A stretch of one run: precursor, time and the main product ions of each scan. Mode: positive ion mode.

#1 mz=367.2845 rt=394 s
m/z (Th)	intensity
83.0804	5
124.0350	7
158.9680	7
185.0121	5
210.1440	5
297.1810	5
308.1321	5
333.2827	5
344.1466	6
347.0958	6
349.2812	6
363.3046	6
365.1292	7
367.2859	100

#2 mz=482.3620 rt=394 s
m/z (Th)	intensity
86.0940	16
104.0928	10
104.1038	15
125.0006	15
184.0711	43
233.0112	10
297.1642	12
313.2768	16
327.3122	12
339.2903	13
341.3051	55
342.3054	15
480.3616	19
482.3673	100

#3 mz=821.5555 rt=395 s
m/z (Th)	intensity
115.9586	7
129.0505	9
184.0772	9
279.9719	7
413.2595	15
414.2750	8
431.2714	10
440.1342	7
531.2126	11
616.6284	7
655.0600	11
711.0211	7
744.3412	7
821.5575	100

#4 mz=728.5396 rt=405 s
m/z (Th)	intensity
197.1206	2
206.1262	3
243.1430	2
319.1986	2
337.2074	9
374.2607	43
374.7622	21
375.2635	5
377.2687	100
378.2718	17
551.4005	18
551.8998	12
552.4047	6
552.8990	2

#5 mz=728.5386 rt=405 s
m/z (Th)	intensity
131.0015	2
149.0086	1
206.1269	2
319.2014	2
337.2033	2
374.2154	1
374.2627	22
374.7619	11
375.2601	2
377.2676	100
378.2722	17
551.4005	11
551.9042	7
552.4027	2

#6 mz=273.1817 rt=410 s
m/z (Th)	intensity
126.0357	6
137.1295	6
145.0134	6
155.1020	9
190.9619	5
230.2273	6
231.1492	6
231.2075	6
239.1548	5
247.2238	11
248.2341	8
249.2334	9
271.3201	19
273.1825	100

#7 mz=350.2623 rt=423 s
m/z (Th)	intensity
93.0994	10
112.0281	15
121.0340	14
159.1177	11
167.0130	10
223.0486	17
231.1441	32
239.2372	25
311.1928	14
313.2025	23
314.2804	17
331.1832	19
331.2157	61
350.2607	100

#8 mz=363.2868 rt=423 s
m/z (Th)	intensity
109.0558	10
122.0335	6
190.0541	7
204.0690	7
212.1382	10
217.9765	7
218.9063	7
231.0081	10
251.2347	12
260.0747	6
331.2300	6
347.1903	8
361.1461	6
363.2863	100

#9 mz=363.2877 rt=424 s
m/z (Th)	intensity
149.0264	7
158.9624	4
186.1343	5
192.1517	6
195.1237	5
223.0289	5
225.0223	4
249.2568	5
303.1936	5
321.2811	5
331.2184	8
345.3210	4
358.2305	5
363.2866	100

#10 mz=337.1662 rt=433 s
m/z (Th)	intensity
105.0691	50
179.0278	45
195.0544	59
203.0196	86
211.0326	64
213.0868	82
219.0620	79
239.0592	62
249.0754	57
316.2726	61
319.2081	48
335.1826	54
335.2846	57
337.1662	100

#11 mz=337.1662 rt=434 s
m/z (Th)	intensity
95.0926	37
99.0774	37
145.0179	45
163.0167	35
171.0136	36
189.0062	37
191.0047	63
197.0056	35
319.1279	37
319.2042	43
321.1838	41
335.1585	78
335.2307	65
337.1659	100

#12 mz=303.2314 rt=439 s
m/z (Th)	intensity
83.0884	10
95.0838	8
245.1137	7
257.1049	8
259.1035	5
259.1255	7
260.1313	8
284.2634	8
299.1381	7
303.2338	100

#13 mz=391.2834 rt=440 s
m/z (Th)	intensity
155.0095	5
166.0014	5
207.9884	5
211.0088	5
219.1244	5
277.0473	5
277.1211	5
345.2139	14
346.0460	5
363.2160	7
363.2415	10
364.2225	7
389.3255	9
391.2848	100

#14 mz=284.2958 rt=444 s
m/z (Th)	intensity
98.0701	9
111.0788	8
121.1021	8
125.0992	15
143.1074	10
167.1431	8
169.1681	10
183.2101	6
210.1845	9
242.2508	6
243.2613	8
265.2522	18
282.2803	7
284.2990	100

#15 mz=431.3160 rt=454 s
m/z (Th)	intensity
103.0494	4
120.0811	53
121.0854	7
129.0522	3
139.0464	3
141.0697	4
149.0612	4
166.0865	61
233.0573	3
265.2520	8
366.3101	4
428.3835	4
429.3453	6
431.3161	100

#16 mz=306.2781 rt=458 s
m/z (Th)	intensity
98.8664	19
126.1371	21
135.1207	26
148.0742	20
184.0730	22
196.0401	18
200.9199	23
218.0715	17
241.8590	17
248.1785	17
272.8860	32
304.2780	34
304.3078	26
306.2783	100

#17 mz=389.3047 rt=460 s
m/z (Th)	intensity
85.1023	15
97.0624	20
111.1163	17
115.0780	21
154.9816	17
160.1202	17
163.1515	16
190.9000	18
208.0567	17
283.2579	23
330.2256	16
335.1663	16
346.1599	15
389.3091	100

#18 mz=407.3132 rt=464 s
m/z (Th)	intensity
81.0679	7
131.0874	5
165.0966	8
184.0737	12
202.0466	6
202.9636	5
206.1345	13
251.1641	6
262.2475	5
322.9698	6
348.1678	7
376.4018	7
388.1133	7
407.3151	100

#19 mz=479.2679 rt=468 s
m/z (Th)	intensity
81.0685	8
167.0689	7
203.1050	4
218.9245	6
237.0360	5
264.2596	4
317.0313	13
324.3209	5
339.2840	4
344.8840	6
365.2143	4
405.7694	10
434.7856	5
479.2701	100

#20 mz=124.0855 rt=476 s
m/z (Th)	intensity
115.9647	11
119.9575	5
124.0868	100

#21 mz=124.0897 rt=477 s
m/z (Th)	intensity
83.0445	5
83.0620	7
124.0859	100

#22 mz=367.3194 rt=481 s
m/z (Th)	intensity
81.0677	4
84.0802	3
155.1423	3
175.1479	3
177.0161	4
178.0827	4
189.1805	4
193.1104	4
205.1904	3
241.2016	4
324.2627	3
365.1291	16
365.2983	6
367.3163	100

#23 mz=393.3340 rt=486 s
m/z (Th)	intensity
80.9462	6
125.0472	5
163.0070	8
198.9535	6
200.8581	7
208.9445	6
236.2389	13
296.2865	5
321.2758	5
357.1383	5
377.2694	6
391.0827	5
391.3865	6
393.3337	100

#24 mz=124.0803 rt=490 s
m/z (Th)	intensity
116.9716	51
119.9593	100

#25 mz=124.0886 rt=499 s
m/z (Th)	intensity
102.9545	1
124.0862	100

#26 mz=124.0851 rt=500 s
m/z (Th)	intensity
83.0621	3
84.0477	4
116.9722	4
124.0867	100

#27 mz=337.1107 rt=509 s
m/z (Th)	intensity
88.0755	19
141.1640	8
214.8830	7
279.1654	11
294.3105	6
297.1409	8
298.3189	9
308.9119	9
314.7974	6
335.1599	8
335.3067	6
337.1108	100

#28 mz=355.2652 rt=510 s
m/z (Th)	intensity
81.0719	11
109.1014	9
157.0970	8
180.8580	13
181.1117	8
184.8879	12
203.1511	9
215.1797	11
227.1387	8
244.8444	10
259.8311	9
286.8096	14
288.9230	11
355.2682	100

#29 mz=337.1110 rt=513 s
m/z (Th)	intensity
95.0834	71
141.0878	75
142.1205	79
157.1121	75
159.1209	100
235.1298	71
292.1998	57

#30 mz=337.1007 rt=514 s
m/z (Th)	intensity
97.1019	52
144.9977	55
181.1639	52
189.0833	55
259.8618	43
267.1297	76
269.8744	100
291.1259	52
315.8030	43

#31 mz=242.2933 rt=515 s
m/z (Th)	intensity
85.0912	78
115.9618	61
145.0754	61
158.0770	89
172.9796	64
173.0770	44
209.8828	86
216.1281	64
220.0034	100

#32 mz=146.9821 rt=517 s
m/z (Th)	intensity
103.0459	9
103.9558	5
105.9487	6
123.9110	6
123.9642	100
133.9630	14
146.9796	71

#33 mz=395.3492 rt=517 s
m/z (Th)	intensity
81.0670	7
85.0983	6
98.9221	11
158.9653	18
179.1744	6
184.0747	6
189.1624	6
239.2370	16
253.1348	6
258.1139	7
270.9971	6
296.3150	8
393.2433	11
395.3464	100

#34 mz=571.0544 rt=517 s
m/z (Th)	intensity
82.9482	11
95.0871	9
153.0054	12
184.8890	15
200.9452	9
254.0961	9
259.2483	12
284.2840	9
293.2055	14
300.3000	10
307.0126	15
438.2802	11
444.3868	12
571.0560	100

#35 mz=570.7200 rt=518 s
m/z (Th)	intensity
80.9480	13
168.0741	8
200.9507	8
215.1490	9
272.1580	8
285.8148	12
295.2227	8
300.2950	18
388.8529	8
444.3851	9
504.4253	12
555.0149	11
568.5550	22
570.7187	100

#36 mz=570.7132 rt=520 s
m/z (Th)	intensity
87.0419	6
117.0894	10
184.8872	11
203.1378	7
226.1705	7
300.2875	7
495.8240	6
504.4413	21
505.4521	9
536.5024	9
550.3438	8
567.6403	9
568.5694	23
570.7185	100

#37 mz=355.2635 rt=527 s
m/z (Th)	intensity
105.0696	13
108.0208	8
109.1048	8
121.0968	7
122.0367	7
133.1014	11
147.1207	9
162.1370	9
173.1372	7
199.1479	8
242.1293	7
255.2010	8
284.8066	10
355.2681	100

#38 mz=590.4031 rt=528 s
m/z (Th)	intensity
184.8891	6
226.9537	7
236.2423	11
264.2347	6
264.2683	22
343.1641	16
456.8359	5
576.5742	20
587.4311	5
587.4783	6
587.5502	100
588.5552	58
588.8719	6
590.4015	74

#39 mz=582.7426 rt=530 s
m/z (Th)	intensity
80.9453	27
81.0304	52
87.0408	28
117.0965	34
123.1194	57
173.1186	31
190.9029	100
244.1606	35
245.2182	28
267.1745	45
297.2986	46
535.5295	28
538.9209	37
579.4143	28

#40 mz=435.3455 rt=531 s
m/z (Th)	intensity
82.9412	7
85.1080	12
124.9997	8
139.0831	12
140.0690	7
140.0827	6
180.9467	10
184.8886	6
228.9461	12
239.0733	7
252.8706	17
294.8226	8
320.8528	14
435.3515	100

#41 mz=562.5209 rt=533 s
m/z (Th)	intensity
226.9509	7
279.2292	7
281.3029	7
282.2792	84
283.2808	15
298.2750	6
299.3047	23
309.3196	8
310.3091	100
311.3131	28
327.3401	18
559.3657	8
559.5203	22
560.5197	10

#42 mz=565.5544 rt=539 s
m/z (Th)	intensity
90.9779	5
158.9629	9
226.9538	17
262.2539	4
281.2894	7
282.2794	100
283.2848	15
284.2794	4
299.3018	17
300.3094	5
309.3271	12
310.3130	89
311.3125	8
327.3363	14

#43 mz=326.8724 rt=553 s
m/z (Th)	intensity
82.9446	6
90.9767	100
120.9872	8
158.9652	14
162.0163	4
188.9099	7
210.1099	5
257.1558	4
258.1006	4
281.9117	6
286.9854	5
291.1969	6
311.3033	4
325.1412	4

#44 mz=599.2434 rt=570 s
m/z (Th)	intensity
133.0829	33
146.9100	100
162.9039	65
178.8958	29
180.9154	29
230.8914	50
232.9095	56
232.9615	34
234.9080	25
438.2584	32
463.0863	36
531.2415	45
597.2763	27
599.2347	52

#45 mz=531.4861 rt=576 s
m/z (Th)	intensity
90.9757	21
95.0861	3
158.9605	6
226.9158	2
226.9513	45
227.9558	7
301.1492	3
317.9653	2
326.8783	2
367.0535	3
393.1035	3
510.5211	3
528.4846	3
531.4886	100

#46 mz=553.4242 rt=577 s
m/z (Th)	intensity
90.9779	3
216.9265	8
226.9530	4
273.1782	9
274.1936	5
298.3438	7
325.2100	9
461.3687	3
550.5563	10
550.6299	100
551.3665	4
551.4289	3
551.6332	60
553.4196	31

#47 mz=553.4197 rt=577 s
m/z (Th)	intensity
184.8890	6
226.9516	4
273.1933	4
274.1852	4
298.3409	5
299.3582	5
325.2163	13
326.2119	3
550.5718	6
550.6317	100
551.5099	3
551.5492	4
551.6328	34
553.4199	27

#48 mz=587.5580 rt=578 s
m/z (Th)	intensity
135.1137	5
170.9657	5
216.9207	14
264.2709	28
265.2698	11
283.2057	5
311.2957	7
529.5871	6
553.4126	7
570.5222	11
571.5327	6
572.5244	5
584.4709	6
587.5515	100

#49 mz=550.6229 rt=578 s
m/z (Th)	intensity
90.9756	3
141.0722	2
184.8908	3
216.9260	6
226.9537	3
264.2751	3
273.1725	5
298.3528	4
325.2151	7
383.0761	3
448.0580	2
474.9336	3
481.0734	2
550.6299	100

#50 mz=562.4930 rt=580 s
m/z (Th)	intensity
90.9740	31
158.9658	31
162.0830	9
221.2287	9
223.1723	10
226.9515	52
263.2409	20
279.2370	24
282.2837	17
559.3837	12
559.5205	100
560.3458	11
560.3830	11
560.5096	79

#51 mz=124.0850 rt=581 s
m/z (Th)	intensity
107.0601	2
124.0866	100

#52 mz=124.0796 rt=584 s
m/z (Th)	intensity
83.0609	100
118.8950	46

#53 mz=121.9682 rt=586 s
m/z (Th)	intensity
103.9499	6
121.9673	100

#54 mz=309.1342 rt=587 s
m/z (Th)	intensity
80.9501	12
83.0841	8
155.1816	7
168.0124	6
175.0312	10
184.8967	10
184.9799	9
220.2164	7
240.9617	7
251.0877	9
286.0167	10
307.1156	8
307.2258	11
309.1313	100

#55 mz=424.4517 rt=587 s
m/z (Th)	intensity
83.8784	5
85.1009	5
90.9775	22
92.0641	6
184.8848	6
188.9129	13
200.1989	13
218.9288	6
228.2374	6
268.1157	7
286.9835	8
321.1278	6
422.2368	7
424.4510	100

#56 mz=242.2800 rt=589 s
m/z (Th)	intensity
85.1023	56
90.9779	100
106.9464	32
107.9619	41
124.0913	39
125.9670	41
132.9874	42
175.1236	32
189.1782	51

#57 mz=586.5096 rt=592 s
m/z (Th)	intensity
90.9726	11
158.9679	12
211.0568	11
224.1793	10
226.9510	11
253.0184	10
305.2514	16
352.8943	15
572.5432	10
583.3793	25
583.4843	11
583.8673	11
584.5626	17
586.5134	100

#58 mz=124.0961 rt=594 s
m/z (Th)	intensity
83.0595	86
107.0590	100
121.9587	69

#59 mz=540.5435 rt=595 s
m/z (Th)	intensity
200.9506	95
254.2830	23
256.2637	31
264.2708	76
266.2884	55
282.2815	37
283.2912	24
284.2931	35
285.2980	17
336.9246	55
520.5051	51
521.5248	22
522.5247	100
523.5303	59

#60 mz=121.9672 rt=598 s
m/z (Th)	intensity
108.9479	7
121.9658	100

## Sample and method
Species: Homo sapiens
Instrument: impact
Preparation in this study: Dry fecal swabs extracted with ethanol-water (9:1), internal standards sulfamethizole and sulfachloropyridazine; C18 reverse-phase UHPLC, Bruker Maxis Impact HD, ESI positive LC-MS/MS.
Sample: clinical group: healthy; material: feces; time: day 6; extract: ethanol-water (9:1); method: C18 reverse phase, ESI positive, Maxis Impact HD
Data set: Malawi Legume Study
